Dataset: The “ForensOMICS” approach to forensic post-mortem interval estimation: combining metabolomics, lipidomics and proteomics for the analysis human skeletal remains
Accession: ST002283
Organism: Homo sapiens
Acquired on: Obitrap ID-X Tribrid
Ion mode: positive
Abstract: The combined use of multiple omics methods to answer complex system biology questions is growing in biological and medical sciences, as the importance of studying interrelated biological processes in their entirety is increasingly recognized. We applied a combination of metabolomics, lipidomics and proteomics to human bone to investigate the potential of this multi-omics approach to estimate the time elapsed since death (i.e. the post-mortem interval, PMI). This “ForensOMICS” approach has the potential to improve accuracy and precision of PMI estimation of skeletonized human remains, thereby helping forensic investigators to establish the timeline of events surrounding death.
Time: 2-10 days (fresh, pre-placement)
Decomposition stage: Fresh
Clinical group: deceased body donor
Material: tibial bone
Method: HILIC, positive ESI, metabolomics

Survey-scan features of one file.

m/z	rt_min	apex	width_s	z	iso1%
128.0813	6.36	1.7e5	6	-	-
125.0704	6.36	1.3e5	7	-	-
549.2649	6.37	1.7e5	5	1	29
412.2181	6.39	1.6e5	6	-	-
129.1017	6.39	1.4e5	7	-	-
434.1997	6.40	8.4e4	6	-	-
522.9993	6.41	2.3e5	40	-	-
538.0091	6.41	2.1e5	34	-	-
210.0840	6.41	7.9e4	5	-	-
569.3031	6.41	6.7e4	6	-	-
134.1169	6.41	6.3e4	5	-	-
712.3276	6.44	1.1e5	5	-	-
173.4592	6.45	9.7e4	4	-	-
199.1181	6.46	8.6e4	5	-	-
311.1338	6.47	1.2e5	9	-	-
354.1762	6.47	6.9e4	8	-	-
214.1177	6.47	6.4e4	6	-	-
328.1603	6.47	2.0e5	8	1	14
260.1342	6.47	8.3e4	5	-	-
489.8053	6.49	1.3e5	8	-	-
495.8124	6.50	1.9e5	8	-	-
143.0809	6.50	1.2e5	6	-	-
350.1425	6.50	1.1e5	9	-	-
187.1182	6.50	9.7e4	5	-	-
420.1867	6.51	6.1e4	6	-	-
508.3240	6.53	2.6e5	21	3	90
134.0707	6.53	2.1e5	5	-	-
173.4594	6.53	1.4e5	4	-	-
137.0815	6.53	1.4e5	5	-	-
538.3435	6.53	1.2e5	10	-	-
445.2872	6.53	1.2e5	5	2	44
489.3130	6.53	1.1e5	23	-	-
467.2998	6.53	9.7e4	41	2	68
126.0656	6.53	8.6e4	5	-	-
254.1600	6.53	7.6e4	6	-	-
498.2656	6.53	7.3e4	4	-	-
196.0686	6.53	7.2e4	4	-	-
515.2100	6.53	6.4e4	5	-	-
464.6325	6.53	6.1e4	21	-	-
210.1341	6.53	6.1e4	3	-	-
480.4243	6.53	5.8e4	3	-	-
274.2731	6.53	5.6e4	45	-	-
665.4170	6.54	3.6e5	39	2	72
753.4690	6.54	3.3e5	4	2	57
709.4431	6.54	3.3e5	7	2	86
152.0925	6.54	3.3e5	5	-	-
552.3501	6.54	3.2e5	12	-	-
229.1538	6.54	3.2e5	7	1	11
537.6747	6.54	3.1e5	30	1	14
775.4820	6.54	2.9e5	4	2	76
581.7007	6.54	2.9e5	6	3	64
621.3909	6.54	2.8e5	30	2	74
567.0252	6.54	2.6e5	26	3	71
599.3779	6.54	2.6e5	16	2	62
169.1077	6.54	2.6e5	5	-	-
841.5210	6.54	2.4e5	3	2	67
493.6490	6.54	2.3e5	29	-	-
797.4949	6.54	2.3e5	27	2	77
594.4433	6.54	2.2e5	5	-	-
819.5079	6.54	2.2e5	4	2	89
577.3648	6.54	2.0e5	31	2	48
858.0977	6.54	2.0e5	3	-	-
799.5550	6.54	1.8e5	4	1	55
596.3760	6.54	1.8e5	29	3	95
478.9735	6.54	1.7e5	18	-	-
611.0513	6.54	1.6e5	21	3	124
992.7420	6.54	1.6e5	4	-	-
879.6090	6.54	1.5e5	3	-	-
555.3516	6.54	1.4e5	21	-	-
423.2742	6.54	1.4e5	5	-	-
688.4329	6.54	1.4e5	4	-	-
477.3087	6.54	1.4e5	33	-	-
640.4020	6.54	1.2e5	8	1	35
626.0613	6.54	1.2e5	11	-	-
433.2827	6.54	1.2e5	28	-	-
655.4122	6.54	1.2e5	6	-	-
192.1376	6.54	1.1e5	15	-	-
621.7681	6.54	1.1e5	5	-	-
349.1824	6.54	1.0e5	3	-	-
864.0356	6.54	1.0e5	16	-	-
106.0858	6.54	9.9e4	5	-	-
885.5468	6.54	9.8e4	5	2	102
660.9839	6.54	9.6e4	3	-	-
930.0734	6.54	9.4e4	2	2	64
536.4017	6.54	8.8e4	3	-	-
143.1173	6.54	8.8e4	5	-	-
907.5607	6.54	8.0e4	6	2	105
393.2090	6.54	7.8e4	3	-	-
226.1653	6.54	7.5e4	13	-	-
583.4085	6.54	7.0e4	5	-	-
655.7460	6.54	6.7e4	3	-	-
697.4384	6.54	6.6e4	3	-	-
440.2127	6.54	6.3e4	4	-	-
342.1763	6.54	6.0e4	10	-	-
379.2482	6.54	5.6e4	20	-	-
156.0762	6.60	2.2e5	6	-	-
386.2030	6.61	1.2e5	6	-	-
215.1495	6.61	7.3e4	6	-	-
309.2374	6.63	2.3e5	15	-	-
479.3081	6.63	1.2e5	18	-	-
555.8534	6.63	7.3e4	10	-	-
670.0875	6.63	7.3e4	20	-	-
328.1966	6.63	7.1e4	7	-	-
142.0970	6.63	6.2e4	6	-	-
399.2344	6.63	5.8e4	7	-	-
120.0803	6.63	5.8e4	5	-	-
228.1698	6.63	5.6e4	5	-	-
134.1170	6.64	1.6e5	6	-	-
341.1811	6.64	1.5e5	9	-	-
625.7268	6.64	1.5e5	5	-	-
582.3694	6.64	8.9e4	25	3	57
641.0707	6.64	7.4e4	9	-	-
372.1873	6.64	6.0e4	5	-	-
128.0813	6.65	2.3e5	6	-	-
568.3980	6.65	1.0e5	3	-	-
254.0528	6.65	9.6e4	6	-	-
842.5237	6.65	7.3e4	6	-	-
472.3116	6.65	5.8e4	5	-	-
261.1548	6.66	3.2e5	6	-	-
171.0758	6.66	1.6e5	6	-	-
198.0866	6.66	1.3e5	6	-	-
272.2072	6.66	6.4e4	5	-	-
189.1227	6.67	1.4e5	5	-	-
114.0545	6.67	9.4e4	6	-	-
142.0493	6.68	1.2e5	5	-	-
314.1812	6.69	3.6e5	5	1	17
144.9815	6.69	2.6e5	87	-	-
552.6845	6.69	2.2e5	40	3	61
523.3339	6.69	1.9e5	37	3	62
640.7365	6.69	1.4e5	5	-	-
140.0813	6.69	1.3e5	4	-	-
494.3179	6.69	1.1e5	7	-	-
740.4611	6.69	1.1e5	8	-	-
858.5991	6.69	8.9e4	6	-	-
200.0740	6.69	7.4e4	6	-	-
157.0966	6.69	7.4e4	4	-	-
357.1760	6.69	6.9e4	7	-	-
735.0201	6.69	6.5e4	5	-	-
967.6604	6.69	6.2e4	3	-	-
171.1234	6.69	5.9e4	5	-	-
178.1220	6.69	5.9e4	31	-	-
315.0137	6.69	5.8e4	5	-	-
600.3811	6.69	5.7e4	36	-	-
168.1125	6.70	1.4e5	5	-	-
508.9925	6.70	1.0e5	8	-	-
139.0973	6.72	2.5e5	5	-	-
339.1654	6.72	5.8e4	11	-	-
428.2128	6.73	1.8e5	8	1	23
757.4179	6.73	9.2e4	4	-	-
127.0973	6.74	2.5e5	5	-	-
173.1278	6.74	2.3e5	7	-	-
118.0969	6.74	1.8e5	5	-	-
302.1812	6.74	1.3e5	6	-	-
464.2982	6.74	1.3e5	4	-	-
479.6425	6.74	9.1e4	3	-	-
539.3823	6.74	8.9e4	10	-	-
268.1282	6.74	8.4e4	14	-	-
423.7757	6.74	5.9e4	6	-	-
346.2763	6.76	5.8e4	19	-	-
344.2270	6.78	3.0e5	45	1	17
398.2026	6.78	2.0e5	5	-	-
571.2468	6.78	1.8e5	4	1	23
533.7159	6.78	1.3e5	3	-	-
245.1598	6.78	1.3e5	5	-	-
798.4982	6.78	9.8e4	3	-	-
902.1228	6.78	9.0e4	3	-	-
784.4873	6.78	8.8e4	6	-	-
443.2602	6.78	8.3e4	6	-	-
622.1021	6.78	8.2e4	7	-	-
653.4121	6.78	8.2e4	6	-	-
452.3934	6.78	7.0e4	5	-	-
669.7529	6.78	6.4e4	5	-	-
583.3175	6.78	5.7e4	6	-	-
687.4298	6.79	3.5e5	3	-	-
564.3570	6.79	2.9e5	42	1	37
777.5414	6.79	2.9e5	2	-	-
160.1074	6.79	2.7e5	5	-	-
577.7416	6.79	2.5e5	2	-	-
608.3830	6.79	2.4e5	8	-	-
731.9579	6.79	2.2e5	3	-	-
621.8924	6.79	2.0e5	3	-	-
863.5340	6.79	1.8e5	2	1	32
533.3387	6.79	1.8e5	2	-	-
592.4175	6.79	1.7e5	2	-	-
696.4352	6.79	1.7e5	6	-	-
372.2585	6.79	1.7e5	2	-	-
144.1013	6.79	1.6e5	5	-	-
328.2317	6.79	1.6e5	2	-	-
800.0563	6.79	1.5e5	3	-	-
563.4012	6.79	1.5e5	12	-	-
821.5671	6.79	1.5e5	5	-	-
814.5729	6.79	1.5e5	4	-	-
420.1845	6.79	1.5e5	5	-	-
728.5861	6.79	1.4e5	3	-	-
594.3224	6.79	1.2e5	3	-	-
401.2610	6.79	1.2e5	5	-	-
201.1590	6.79	1.2e5	5	-	-
734.3101	6.79	1.2e5	3	1	49
949.7203	6.79	1.2e5	2	-	-
568.7328	6.79	1.1e5	3	-	-
